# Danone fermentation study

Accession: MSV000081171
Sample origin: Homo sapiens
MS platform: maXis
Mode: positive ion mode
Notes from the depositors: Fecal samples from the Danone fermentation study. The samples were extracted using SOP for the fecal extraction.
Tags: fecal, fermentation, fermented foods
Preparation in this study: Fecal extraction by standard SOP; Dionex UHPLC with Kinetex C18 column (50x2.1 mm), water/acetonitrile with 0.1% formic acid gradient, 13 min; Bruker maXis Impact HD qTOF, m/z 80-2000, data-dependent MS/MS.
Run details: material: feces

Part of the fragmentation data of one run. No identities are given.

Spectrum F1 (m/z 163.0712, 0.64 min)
{77.0424, 6%} {100.9670, 6%} {103.9938, 7%} {105.0343, 55%} {109.1056, 5%} {115.9999, 3%} {117.0390, 5%} {118.9834, 7%} {126.0454, 6%} {127.0749, 10%} {128.0735, 5%} {135.0317, 6%} {136.9211, 6%} {139.0333, 11%} {141.0124, 5%} {145.0906, 5%} {155.0736, 6%} {157.9871, 5%} {163.0742, 100%}

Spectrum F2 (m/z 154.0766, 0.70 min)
{95.0478, 3%} {105.0412, 14%} {109.0641, 8%} {113.0239, 7%} {113.9598, 9%} {113.9836, 3%} {114.0436, 12%} {115.0055, 7%} {120.0446, 7%} {123.0485, 7%} {129.0224, 4%} {130.9792, 5%} {131.9748, 16%} {132.0442, 7%} {134.0603, 9%} {137.0985, 7%} {142.0573, 7%} {145.8246, 4%} {152.0467, 10%} {152.0655, 7%} {154.0765, 100%}

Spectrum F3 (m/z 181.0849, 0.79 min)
{97.9683, 7%} {113.9638, 14%} {117.0881, 9%} {123.0295, 8%} {123.0459, 10%} {131.9685, 11%} {134.9440, 7%} {136.9743, 7%} {139.0797, 8%} {141.9580, 11%} {148.0209, 7%} {149.9723, 8%} {151.0126, 7%} {154.9438, 8%} {156.9967, 9%} {159.9691, 46%} {160.0818, 13%} {162.9572, 7%} {166.0500, 9%} {168.0750, 10%} {177.0249, 7%} {181.0821, 100%}

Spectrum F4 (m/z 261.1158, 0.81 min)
{128.9774, 78%} {132.9598, 41%} {141.0820, 78%} {149.0634, 100%} {185.0477, 46%} {189.0512, 51%} {190.9685, 61%} {209.0761, 80%} {215.0207, 68%} {223.0389, 41%} {229.0639, 85%} {238.0068, 56%} {239.0216, 51%} {249.1835, 54%} {255.0310, 46%}

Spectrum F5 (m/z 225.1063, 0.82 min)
{97.9660, 51%} {105.0344, 55%} {116.0297, 71%} {118.9103, 49%} {121.0254, 47%} {121.0805, 43%} {139.9963, 53%} {153.0594, 100%} {160.0796, 47%} {161.0167, 53%} {161.9416, 55%} {166.0747, 43%} {167.1025, 43%} {173.0793, 51%} {174.0513, 63%} {192.9869, 45%} {200.9677, 88%} {203.1116, 49%} {206.0775, 59%} {207.9844, 43%} {212.9962, 61%} {214.0722, 71%}

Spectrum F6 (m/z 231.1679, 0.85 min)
{86.0938, 61%} {97.0984, 37%} {105.0318, 100%} {129.0489, 41%} {141.0233, 44%} {141.9752, 46%} {143.0091, 37%} {154.0596, 33%} {159.9125, 44%} {163.0765, 56%} {170.0199, 50%} {179.0017, 70%} {181.0880, 37%} {185.1645, 48%} {191.0075, 59%} {196.9749, 59%} {197.0123, 61%} {205.0112, 78%} {215.0250, 57%} {221.9897, 65%}

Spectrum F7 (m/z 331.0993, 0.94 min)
{86.0627, 2%} {105.0340, 4%} {140.0718, 2%} {148.0559, 2%} {149.0598, 100%} {149.0927, 2%} {150.0634, 19%} {150.1651, 3%} {163.0402, 2%} {175.0468, 3%} {176.0546, 2%} {181.0523, 2%} {187.0266, 2%} {199.0654, 4%} {217.0725, 2%} {248.0559, 2%} {273.0581, 3%} {283.0911, 3%} {309.0713, 2%} {314.1587, 2%} {329.1272, 8%} {331.1010, 49%}

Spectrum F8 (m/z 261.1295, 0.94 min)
{115.0078, 5%} {123.0408, 4%} {125.0859, 4%} {126.0486, 5%} {142.9397, 3%} {143.1098, 5%} {148.9805, 3%} {151.0027, 4%} {171.0875, 25%} {180.0906, 19%} {181.0515, 8%} {191.0244, 5%} {191.1139, 6%} {192.0097, 4%} {202.9978, 4%} {217.0705, 4%} {217.0986, 4%} {219.0270, 5%} {221.9843, 4%} {243.0778, 3%} {244.1262, 3%} {261.1296, 100%}

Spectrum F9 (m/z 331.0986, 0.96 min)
{105.0326, 10%} {118.9266, 2%} {138.0671, 2%} {149.0596, 100%} {150.0653, 6%} {162.0365, 2%} {171.0873, 2%} {186.0561, 3%} {194.0834, 2%} {215.0235, 3%} {217.0753, 2%} {232.8298, 2%} {239.0518, 3%} {257.1028, 3%} {264.0706, 2%} {271.0781, 3%} {273.0551, 2%} {285.0601, 3%} {292.0221, 2%} {313.0845, 2%} {329.1315, 2%} {331.1007, 63%}

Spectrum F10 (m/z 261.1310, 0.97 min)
{108.0905, 3%} {121.0800, 3%} {125.0961, 10%} {143.1094, 18%} {144.0624, 3%} {147.0115, 4%} {148.9953, 5%} {163.0233, 3%} {171.0896, 16%} {177.0873, 3%} {179.9864, 4%} {180.0500, 3%} {180.0939, 34%} {181.0947, 6%} {183.0995, 5%} {199.0627, 10%} {215.0362, 5%} {217.0714, 5%} {236.0881, 4%} {241.1694, 4%} {252.0589, 4%} {261.1323, 100%}

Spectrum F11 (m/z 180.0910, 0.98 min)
{83.0449, 4%} {95.0655, 3%} {97.1013, 3%} {98.9835, 3%} {116.0031, 3%} {118.0424, 7%} {123.0393, 2%} {125.0959, 9%} {137.0224, 5%} {143.1066, 4%} {149.0733, 3%} {151.0343, 3%} {153.0605, 4%} {158.0224, 3%} {160.0638, 4%} {162.0780, 3%} {169.0396, 3%} {170.0790, 3%} {171.0237, 6%} {171.0851, 100%} {177.0441, 3%} {180.0914, 69%}

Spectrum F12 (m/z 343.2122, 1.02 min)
{105.0345, 13%} {108.0932, 3%} {108.9471, 3%} {143.1058, 3%} {163.0757, 66%} {164.0762, 6%} {173.0529, 2%} {181.0855, 6%} {183.0998, 100%} {184.1041, 12%} {189.0431, 2%} {216.9805, 2%} {229.0473, 2%} {233.0724, 3%} {235.0694, 2%} {241.0864, 2%} {254.0887, 5%} {263.0712, 2%} {275.1170, 2%} {304.9191, 2%} {315.0330, 2%} {325.0972, 2%}

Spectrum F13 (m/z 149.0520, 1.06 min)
{90.9462, 9%} {97.9907, 10%} {105.0339, 100%} {127.0520, 10%} {130.0066, 11%} {130.9664, 13%} {131.9710, 9%} {141.0849, 8%}

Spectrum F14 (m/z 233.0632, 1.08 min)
{85.0286, 32%} {116.9980, 29%} {118.9214, 23%} {130.0074, 33%} {137.1017, 29%} {144.0842, 33%} {153.0462, 28%} {164.0327, 27%} {169.0495, 51%} {173.0074, 20%} {177.0432, 33%} {188.0624, 38%} {190.9591, 21%} {197.0101, 39%} {205.0150, 27%} {207.1161, 20%} {208.0584, 23%} {209.1090, 37%} {212.9446, 21%} {215.0217, 79%} {218.0724, 100%} {231.1261, 20%}

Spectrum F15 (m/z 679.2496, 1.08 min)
{125.0940, 4%} {126.9703, 3%} {242.9924, 6%} {244.0989, 3%} {258.9963, 4%} {331.1034, 3%} {337.1033, 92%} {338.1051, 15%} {351.9613, 4%} {357.0184, 4%} {365.0628, 4%} {365.1346, 100%} {366.1403, 20%} {367.0292, 3%} {367.1437, 7%} {384.0371, 4%} {397.4581, 4%} {404.0728, 3%} {427.1506, 3%} {431.9689, 4%} {645.3827, 4%} {677.1589, 4%}

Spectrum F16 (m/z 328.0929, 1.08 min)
{105.0352, 15%} {130.9855, 19%} {160.0130, 20%} {169.0502, 77%} {187.0604, 46%} {195.0533, 17%} {196.0530, 15%} {212.0727, 28%} {233.0647, 45%} {245.0994, 27%} {253.0439, 16%} {267.0617, 22%} {270.0614, 18%} {276.0706, 71%} {285.0606, 22%} {290.0649, 33%} {291.1025, 40%} {292.1109, 42%} {293.0689, 20%} {310.0638, 16%} {326.1897, 24%} {328.0899, 100%}

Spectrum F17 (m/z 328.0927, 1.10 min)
{137.0938, 20%} {150.0629, 17%} {151.0272, 18%} {169.0491, 93%} {187.0612, 76%} {188.9655, 19%} {205.0672, 31%} {208.0108, 18%} {212.0569, 19%} {215.0688, 21%} {220.0612, 19%} {231.0351, 21%} {233.0664, 26%} {247.1748, 24%} {254.0754, 20%} {264.1206, 31%} {276.0758, 24%} {280.9201, 22%} {285.0960, 31%} {291.1049, 25%} {299.0744, 19%} {328.0883, 100%}

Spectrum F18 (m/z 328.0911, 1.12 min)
{105.0311, 18%} {118.0238, 20%} {149.0609, 25%} {164.0232, 30%} {169.0523, 100%} {187.0626, 29%} {189.0062, 21%} {192.0509, 18%} {197.0549, 18%} {209.0691, 33%} {213.0420, 22%} {218.0407, 19%} {233.0656, 54%} {237.1644, 21%} {245.0972, 20%} {267.0472, 22%} {274.1131, 20%} {281.0696, 36%} {285.0780, 21%} {291.1075, 83%} {292.1092, 18%} {326.0201, 24%}

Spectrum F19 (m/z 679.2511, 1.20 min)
{150.9795, 2%} {164.0798, 3%} {203.0868, 3%} {245.9868, 3%} {250.0020, 3%} {261.0051, 3%} {291.0627, 3%} {337.1058, 53%} {338.1032, 7%} {363.0448, 3%} {365.1350, 100%} {366.1366, 24%} {367.1491, 6%} {370.8776, 3%} {383.0114, 2%} {424.1469, 3%} {445.0756, 3%} {454.5274, 3%} {467.0180, 3%} {470.0913, 3%} {573.0653, 2%} {677.1529, 3%}

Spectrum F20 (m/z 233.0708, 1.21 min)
{105.0343, 38%} {121.0547, 44%} {127.0363, 49%} {132.9566, 76%} {134.0228, 44%} {139.0035, 76%} {143.0300, 60%} {154.9268, 44%} {157.0087, 80%} {163.0320, 84%} {179.0036, 44%} {181.0361, 78%} {197.0167, 76%} {197.0477, 51%} {203.1269, 47%} {207.0520, 40%} {208.0039, 35%} {210.0706, 55%} {215.0198, 100%} {215.0515, 44%} {215.1665, 40%} {218.0708, 58%}

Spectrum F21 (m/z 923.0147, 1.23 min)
{229.9217, 6%} {245.9391, 4%} {247.9319, 14%} {249.9275, 3%} {250.9133, 9%} {299.9304, 4%} {321.9286, 16%} {341.9360, 6%} {431.9487, 3%} {433.9429, 6%} {451.9525, 3%} {453.9446, 10%} {543.9568, 4%} {545.9539, 7%} {563.9686, 3%} {565.9606, 26%} {657.9700, 4%} {677.9741, 35%} {678.9800, 7%} {789.9893, 53%} {790.9947, 8%} {923.0131, 100%}

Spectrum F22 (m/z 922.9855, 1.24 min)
{229.9246, 15%} {245.9374, 11%} {247.9331, 25%} {248.9163, 9%} {250.9120, 10%} {256.9629, 9%} {319.9313, 11%} {321.9275, 23%} {339.9385, 9%} {341.9347, 11%} {433.9431, 13%} {453.9496, 21%} {545.9517, 11%} {563.9751, 8%} {565.9636, 25%} {566.9544, 9%} {657.9677, 15%} {675.9720, 13%} {677.9792, 70%} {678.9766, 20%} {789.9897, 100%} {790.9958, 15%}

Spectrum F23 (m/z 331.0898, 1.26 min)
{77.0385, 1%} {105.0375, 5%} {141.0522, 2%} {149.0601, 100%} {150.0627, 4%} {156.9704, 1%} {175.0219, 1%} {175.0827, 1%} {195.0326, 3%} {197.0113, 1%} {203.0596, 2%} {209.0415, 4%} {211.0989, 1%} {213.0364, 2%} {215.0239, 1%} {250.0837, 1%} {255.0457, 6%} {261.1011, 1%} {268.0511, 3%} {270.0562, 2%} {285.0908, 6%} {313.1000, 1%}

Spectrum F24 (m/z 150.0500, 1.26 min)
{93.0697, 7%} {95.0502, 11%} {105.0344, 100%} {106.0144, 7%} {106.0361, 5%} {122.0137, 8%} {124.9870, 10%} {126.9747, 5%} {128.0192, 6%} {132.0051, 6%} {133.0695, 6%} {141.0215, 6%} {145.0063, 5%}

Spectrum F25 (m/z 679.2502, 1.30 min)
{149.0603, 2%} {205.0247, 3%} {266.9764, 3%} {301.0816, 2%} {319.0129, 2%} {323.9811, 2%} {337.1066, 37%} {338.1139, 5%} {353.0892, 2%} {365.0793, 2%} {365.1363, 100%} {366.1411, 17%} {367.1407, 4%} {383.8787, 2%} {441.0314, 2%} {451.0200, 2%} {482.9804, 2%} {552.3865, 2%} {561.1256, 2%} {594.6105, 2%} {598.6674, 2%} {631.3390, 2%}

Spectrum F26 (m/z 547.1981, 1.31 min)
{149.0607, 3%} {160.9894, 3%} {187.0719, 3%} {233.0760, 10%} {234.0859, 4%} {255.9283, 3%} {289.0350, 3%} {293.1010, 3%} {331.0971, 4%} {337.1044, 100%} {338.1071, 26%} {339.1208, 3%} {339.2274, 6%} {365.1400, 12%} {407.0273, 3%} {407.0570, 4%} {409.0747, 3%} {452.9596, 3%} {474.9507, 3%} {481.0478, 3%} {509.4135, 4%} {531.1211, 4%}

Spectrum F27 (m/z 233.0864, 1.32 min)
{95.0124, 25%} {105.0368, 24%} {158.0441, 20%} {160.9264, 14%} {160.9858, 16%} {169.0857, 16%} {187.0509, 31%} {192.0083, 37%} {197.0482, 21%} {204.0579, 14%} {204.9664, 19%} {209.0065, 20%} {209.9807, 17%} {215.0226, 100%} {215.0504, 41%} {215.9142, 18%}

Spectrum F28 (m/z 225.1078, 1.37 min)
{99.0816, 5%} {105.0340, 25%} {106.0350, 7%} {139.9903, 6%} {141.9595, 6%} {150.9831, 6%} {159.9679, 5%} {166.0493, 5%} {179.0016, 7%} {179.1177, 5%} {180.1562, 6%} {180.9832, 5%} {182.9660, 11%} {184.9658, 5%} {185.9308, 6%} {195.0449, 8%} {195.0826, 8%} {198.0131, 5%} {200.0777, 5%} {207.1008, 9%} {223.0501, 10%} {225.1097, 100%}

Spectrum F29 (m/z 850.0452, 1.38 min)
{163.0735, 10%} {265.0424, 11%} {322.0834, 10%} {352.9275, 11%} {378.9153, 9%} {390.7406, 8%} {430.9376, 7%} {522.0795, 7%} {539.3701, 7%} {543.9624, 22%} {563.9581, 9%} {563.9957, 10%} {594.8120, 8%} {629.5952, 8%} {675.9860, 14%} {676.9971, 15%} {698.2103, 8%} {807.9067, 8%} {808.0060, 100%} {808.2036, 11%} {808.9984, 23%} {850.0532, 31%}

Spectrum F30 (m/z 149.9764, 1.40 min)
{84.9587, 12%} {105.0342, 100%} {106.0315, 15%} {107.0848, 8%} {116.0022, 16%} {118.9926, 11%} {122.0151, 12%} {123.0151, 11%} {126.0453, 17%} {128.0208, 15%} {132.0050, 11%} {139.0367, 17%} {146.0278, 28%} {147.0458, 13%} {149.9770, 95%}

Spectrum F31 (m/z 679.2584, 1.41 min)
{200.9171, 2%} {242.1650, 2%} {243.0973, 2%} {253.1366, 3%} {289.3304, 2%} {292.0891, 2%} {336.3172, 3%} {337.0399, 5%} {337.1026, 41%} {337.1700, 2%} {338.1090, 21%} {340.1082, 2%} {344.9611, 2%} {365.0582, 2%} {365.1360, 100%} {366.1396, 14%} {366.9755, 2%} {367.1456, 2%} {415.0599, 2%} {502.8480, 2%} {572.9476, 3%} {647.9671, 2%}

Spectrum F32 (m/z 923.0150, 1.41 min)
{175.9878, 6%} {229.9213, 5%} {245.9364, 7%} {247.9319, 19%} {250.9096, 7%} {319.9344, 9%} {321.9288, 15%} {341.9376, 6%} {433.9400, 6%} {451.9533, 5%} {453.9465, 7%} {543.9609, 5%} {545.9592, 5%} {563.9666, 5%} {565.9616, 18%} {657.9747, 5%} {675.9859, 6%} {677.9778, 43%} {678.9729, 9%} {789.9907, 55%} {790.9976, 12%} {923.0104, 100%}

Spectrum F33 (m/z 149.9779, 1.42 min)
{77.0418, 9%} {99.0071, 9%} {100.0252, 5%} {105.0321, 100%} {106.0346, 11%} {116.0030, 7%} {122.0184, 6%} {132.0046, 17%} {139.9809, 8%} {149.9772, 93%}

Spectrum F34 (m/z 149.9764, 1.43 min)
{74.9744, 4%} {105.0028, 4%} {105.0339, 67%} {105.9620, 4%} {106.0392, 6%} {115.9996, 6%} {121.9802, 3%} {122.0188, 5%} {126.9741, 4%} {128.0110, 7%} {132.0037, 14%} {133.0223, 4%} {139.9816, 4%} {149.9763, 100%}

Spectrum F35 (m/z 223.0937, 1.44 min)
{105.0328, 17%} {136.9263, 9%} {155.0060, 9%} {164.9711, 9%} {172.1143, 6%} {179.1134, 11%} {181.1041, 6%} {197.0141, 7%} {198.1425, 20%} {198.9516, 7%} {199.0462, 7%} {200.8588, 6%} {201.1764, 6%} {205.0992, 6%} {207.1083, 10%} {210.0667, 8%} {210.9908, 6%} {215.0327, 12%} {223.0955, 100%}

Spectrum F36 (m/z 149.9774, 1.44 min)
{77.0384, 7%} {94.9689, 5%} {95.0465, 4%} {95.9888, 4%} {105.0342, 48%} {106.0362, 4%} {118.9966, 4%} {121.0997, 5%} {132.0071, 3%} {149.9777, 100%}

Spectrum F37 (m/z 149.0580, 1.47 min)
{95.0474, 1%} {105.0325, 19%} {121.9615, 1%} {122.0190, 1%} {123.0217, 2%} {130.0132, 2%} {134.9469, 1%} {135.0482, 1%} {136.9901, 1%} {138.0585, 1%} {143.9815, 1%} {149.0589, 100%}

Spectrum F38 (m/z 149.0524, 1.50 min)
{95.0501, 5%} {95.9905, 3%} {97.9905, 5%} {105.0325, 100%} {106.0387, 4%} {114.0494, 9%} {130.0079, 5%} {147.0597, 5%}

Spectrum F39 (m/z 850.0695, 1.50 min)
{188.0049, 6%} {225.1147, 5%} {231.0068, 5%} {236.9612, 7%} {338.0086, 6%} {344.9118, 6%} {364.9358, 6%} {395.0497, 6%} {407.0757, 5%} {473.7222, 7%} {540.9426, 7%} {563.9670, 11%} {649.7538, 5%} {675.9695, 13%} {699.0255, 6%} {703.4128, 6%} {760.0928, 6%} {774.0952, 6%} {807.9300, 7%} {807.9990, 100%} {809.0114, 15%} {809.9982, 7%}

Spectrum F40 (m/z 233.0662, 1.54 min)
{105.0311, 75%} {147.9023, 26%} {149.0557, 34%} {179.0011, 41%} {181.0199, 32%} {196.9804, 37%} {197.0211, 37%} {206.9999, 29%} {207.0502, 49%} {209.0622, 100%} {209.9579, 44%} {211.9721, 37%} {215.0202, 76%} {217.1061, 31%}

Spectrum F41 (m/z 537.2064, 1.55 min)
{174.9666, 3%} {225.1100, 24%} {243.0553, 4%} {267.0482, 3%} {291.0893, 5%} {303.0917, 8%} {304.9918, 3%} {308.2157, 3%} {331.0477, 4%} {337.1046, 100%} {338.1037, 12%} {351.8935, 4%} {359.0194, 4%} {365.1462, 5%} {397.8396, 3%} {398.0599, 4%} {420.6559, 4%} {434.0616, 3%} {470.0478, 3%} {493.0591, 4%} {518.5151, 4%} {523.9460, 7%}

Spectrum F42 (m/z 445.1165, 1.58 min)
{101.0694, 14%} {144.9962, 13%} {149.0667, 14%} {189.0100, 13%} {197.0085, 10%} {215.0233, 34%} {222.0740, 11%} {233.0793, 100%} {239.0643, 10%} {241.0764, 20%} {244.0182, 17%} {245.0395, 10%} {257.0084, 17%} {288.0059, 13%} {303.0895, 13%} {337.1028, 15%} {353.1025, 24%} {399.0888, 20%} {400.0504, 11%} {401.1670, 12%} {421.0551, 13%} {443.1495, 12%}

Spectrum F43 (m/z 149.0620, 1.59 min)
{105.0332, 34%} {106.0417, 3%} {119.0601, 1%} {120.0251, 1%} {143.0348, 1%} {149.0594, 100%}

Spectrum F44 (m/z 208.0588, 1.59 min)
{83.0158, 6%} {84.0794, 6%} {105.0319, 32%} {106.0389, 9%} {132.9770, 8%} {144.0468, 12%} {145.9837, 7%} {148.0409, 5%} {161.0564, 7%} {162.0547, 100%} {163.0644, 9%} {179.0038, 7%} {180.9962, 5%} {190.0506, 15%} {191.0508, 10%} {195.0183, 7%} {197.0158, 6%} {204.0517, 10%} {208.0610, 20%}

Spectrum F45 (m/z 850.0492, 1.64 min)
{215.0346, 9%} {220.9905, 7%} {230.9125, 6%} {298.0627, 7%} {319.9254, 8%} {334.0900, 6%} {348.9802, 7%} {361.9992, 11%} {394.1001, 9%} {420.7259, 9%} {462.9570, 9%} {498.1490, 8%} {557.5088, 7%} {563.9637, 9%} {675.9495, 7%} {675.9985, 15%} {676.9792, 7%} {693.9985, 6%} {704.1804, 9%} {807.9993, 100%} {809.0040, 28%} {850.0405, 16%}

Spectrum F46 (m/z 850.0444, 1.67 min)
{226.9137, 6%} {233.0676, 7%} {308.0641, 6%} {317.9385, 7%} {319.9355, 7%} {334.0894, 6%} {339.9431, 6%} {346.9586, 8%} {347.9541, 7%} {360.9621, 8%} {386.9456, 10%} {431.4300, 9%} {431.9500, 6%} {523.9523, 7%} {540.0544, 7%} {543.9581, 13%} {563.9717, 7%} {755.5255, 7%} {807.9959, 100%} {809.0085, 11%} {846.3029, 6%} {850.0443, 26%}

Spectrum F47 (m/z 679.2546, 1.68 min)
{179.0410, 3%} {203.1387, 3%} {216.0247, 3%} {228.9756, 3%} {243.1219, 3%} {244.1057, 3%} {288.0392, 3%} {319.9315, 3%} {337.1045, 49%} {338.1101, 15%} {340.1056, 4%} {351.3883, 3%} {365.1387, 100%} {366.1414, 16%} {367.1490, 4%} {384.9678, 3%} {391.0898, 3%} {395.9489, 4%} {440.6552, 3%} {443.0511, 3%} {637.5015, 3%} {651.0955, 3%}

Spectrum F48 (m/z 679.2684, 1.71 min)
{117.0934, 2%} {139.0362, 2%} {143.0675, 3%} {166.9927, 2%} {169.0554, 3%} {265.1446, 3%} {285.0397, 3%} {337.1046, 56%} {338.1047, 15%} {354.0537, 3%} {365.0737, 3%} {365.1364, 100%} {366.1399, 26%} {367.1375, 5%} {467.0605, 3%} {503.5947, 4%} {525.5578, 4%} {533.5383, 4%} {556.9133, 2%} {560.8695, 3%} {593.9900, 3%} {663.5929, 3%}

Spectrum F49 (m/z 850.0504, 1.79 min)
{175.9933, 7%} {176.9914, 8%} {212.9227, 9%} {262.9398, 9%} {391.1051, 7%} {431.5302, 7%} {463.9576, 7%} {477.4392, 7%} {494.5190, 7%} {517.4249, 9%} {539.4120, 11%} {565.1206, 8%} {597.5599, 13%} {655.3141, 7%} {655.9770, 15%} {675.9858, 15%} {695.9783, 10%} {717.9758, 7%} {808.0021, 100%} {808.9935, 33%} {809.9991, 9%} {850.0553, 47%}

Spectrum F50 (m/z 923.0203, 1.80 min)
{245.9389, 6%} {247.9324, 21%} {248.9144, 5%} {250.9110, 7%} {299.9282, 6%} {319.9343, 9%} {321.9288, 23%} {339.9389, 7%} {341.9321, 5%} {431.9478, 5%} {433.9401, 5%} {453.9456, 10%} {543.9597, 5%} {545.9524, 6%} {565.9612, 19%} {566.9508, 6%} {657.9643, 6%} {677.9776, 37%} {678.9763, 7%} {789.9887, 59%} {790.9906, 10%} {923.0118, 100%}

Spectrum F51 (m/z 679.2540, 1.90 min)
{111.0669, 3%} {138.0603, 2%} {243.1037, 3%} {257.0742, 3%} {337.0063, 2%} {337.1054, 47%} {338.1043, 6%} {339.1051, 2%} {344.0982, 2%} {365.0540, 2%} {365.1371, 100%} {366.1395, 18%} {367.1471, 4%} {388.9749, 3%} {434.0950, 3%} {472.9996, 2%} {487.1461, 3%} {515.0746, 2%} {524.0396, 3%} {581.1072, 3%} {643.0339, 2%} {675.3557, 2%}

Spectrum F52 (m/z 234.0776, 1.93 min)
{95.0875, 30%} {105.0260, 29%} {137.0603, 28%} {149.1087, 22%} {151.0681, 26%} {153.0502, 30%} {168.0089, 27%} {168.0738, 20%} {173.0160, 32%} {183.0641, 23%} {199.9393, 28%} {202.0378, 19%} {206.0264, 30%} {211.0549, 28%} {215.0237, 29%} {225.0587, 20%} {234.0790, 100%}

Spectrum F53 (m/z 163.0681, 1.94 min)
{102.9473, 17%} {105.0324, 100%} {131.0208, 18%} {138.0546, 18%} {140.0594, 16%} {150.0107, 18%}

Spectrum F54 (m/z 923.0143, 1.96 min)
{229.9209, 8%} {245.9395, 11%} {247.9326, 16%} {250.9116, 6%} {299.9274, 5%} {319.9306, 9%} {320.9168, 4%} {321.9273, 11%} {341.9386, 8%} {431.9491, 4%} {433.9406, 6%} {453.9502, 11%} {543.9634, 5%} {545.9548, 8%} {565.9631, 19%} {566.9517, 6%} {677.9752, 40%} {678.9827, 5%} {789.9872, 55%} {790.9915, 8%} {807.9990, 4%} {923.0122, 100%}

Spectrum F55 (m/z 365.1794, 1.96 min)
{86.0568, 14%} {99.9006, 10%} {115.0400, 19%} {149.0216, 9%} {149.0593, 9%} {163.0557, 12%} {166.0787, 10%} {185.0803, 17%} {194.9841, 12%} {196.0510, 12%} {197.0679, 12%} {227.7379, 15%} {229.0835, 14%} {243.1016, 23%} {247.0851, 10%} {249.9789, 14%} {270.1111, 12%} {299.1337, 9%} {345.1434, 13%} {347.1652, 14%} {348.1443, 14%} {365.1760, 100%}

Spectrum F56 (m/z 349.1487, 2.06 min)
{87.0447, 7%} {125.0605, 4%} {127.0379, 3%} {138.0684, 3%} {139.0061, 5%} {139.0391, 4%} {144.0081, 4%} {149.0561, 4%} {153.0533, 45%} {154.0640, 20%} {155.0631, 5%} {169.0484, 11%} {170.0576, 14%} {184.7952, 4%} {185.0808, 100%} {186.0854, 20%} {187.0896, 3%} {197.0430, 3%} {246.1084, 3%} {331.1378, 7%} {332.1497, 6%} {349.1477, 37%}

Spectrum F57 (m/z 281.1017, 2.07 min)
{125.0590, 11%} {153.0565, 24%} {158.9941, 12%} {161.0227, 15%} {165.0527, 12%} {166.0411, 11%} {167.0691, 17%} {185.0145, 17%} {185.0793, 58%} {193.0481, 12%} {223.0542, 25%} {223.2593, 11%} {232.0585, 32%} {233.0427, 11%} {259.0657, 66%} {261.0698, 10%} {261.0852, 11%} {263.0839, 13%} {268.0306, 19%} {268.0709, 100%} {277.0745, 14%} {281.1050, 29%}

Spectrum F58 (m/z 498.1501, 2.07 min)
{97.0273, 4%} {115.0373, 4%} {133.0456, 7%} {153.0547, 14%} {154.0630, 9%} {185.0808, 100%} {186.0881, 6%} {209.0804, 6%} {227.0900, 10%} {237.0247, 5%} {251.0897, 5%} {259.0462, 4%} {281.1036, 13%} {282.1082, 4%} {317.1218, 9%} {337.1037, 4%} {347.1281, 4%} {351.0993, 5%} {406.1141, 6%} {445.1026, 5%} {453.1349, 6%} {498.1487, 60%}

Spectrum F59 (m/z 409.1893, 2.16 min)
{136.0752, 5%} {149.0609, 6%} {163.0371, 6%} {166.0736, 6%} {171.0655, 6%} {178.0825, 7%} {197.0151, 6%} {233.0772, 12%} {242.0536, 5%} {247.1321, 5%} {251.1114, 5%} {265.0735, 5%} {277.0687, 7%} {283.0323, 6%} {285.0617, 5%} {304.1085, 7%} {342.9754, 6%} {351.1129, 5%} {375.1679, 5%} {391.1940, 20%} {407.1932, 10%} {409.1908, 100%}

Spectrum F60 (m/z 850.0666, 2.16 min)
{251.0459, 7%} {296.0151, 9%} {319.9211, 9%} {331.0382, 7%} {391.0959, 10%} {397.2284, 7%} {407.1062, 7%} {410.1186, 10%} {431.9429, 8%} {447.0871, 7%} {459.0923, 6%} {505.0509, 9%} {544.9597, 10%} {557.9793, 7%} {597.6725, 10%} {605.7591, 7%} {611.8643, 7%} {675.9662, 11%} {675.9998, 7%} {680.4579, 7%} {808.0007, 100%} {808.9933, 18%}

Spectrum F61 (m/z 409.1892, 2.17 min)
{149.0597, 18%} {173.0144, 12%} {176.0652, 12%} {189.0835, 12%} {217.0621, 13%} {219.0577, 20%} {233.0801, 36%} {248.8507, 15%} {248.9257, 12%} {264.7279, 12%} {265.1246, 11%} {267.0440, 11%} {270.9880, 16%} {278.1496, 15%} {285.0835, 21%} {293.1244, 12%} {305.1745, 12%} {338.2075, 15%} {366.9163, 12%} {369.0045, 14%} {391.1916, 100%} {392.2005, 16%}

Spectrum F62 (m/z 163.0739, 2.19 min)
{89.0061, 8%} {89.0397, 5%} {105.0318, 39%} {121.9557, 5%} {131.0506, 9%} {134.9914, 9%} {135.0790, 6%} {135.9439, 8%} {138.9923, 8%} {139.0464, 7%} {140.0060, 8%} {149.0376, 8%} {156.9799, 8%} {163.0748, 100%}

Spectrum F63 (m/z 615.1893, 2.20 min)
{179.0479, 1%} {190.9589, 1%} {209.8194, 1%} {227.0986, 2%} {231.2862, 1%} {233.9549, 1%} {237.0403, 1%} {261.0563, 2%} {290.2443, 2%} {299.0529, 2%} {299.1577, 2%} {301.0710, 13%} {302.0794, 2%} {310.0335, 2%} {337.1031, 100%} {338.1080, 15%} {339.1276, 2%} {374.6860, 2%} {449.1966, 2%} {473.2572, 2%} {505.6905, 2%} {540.5156, 2%}
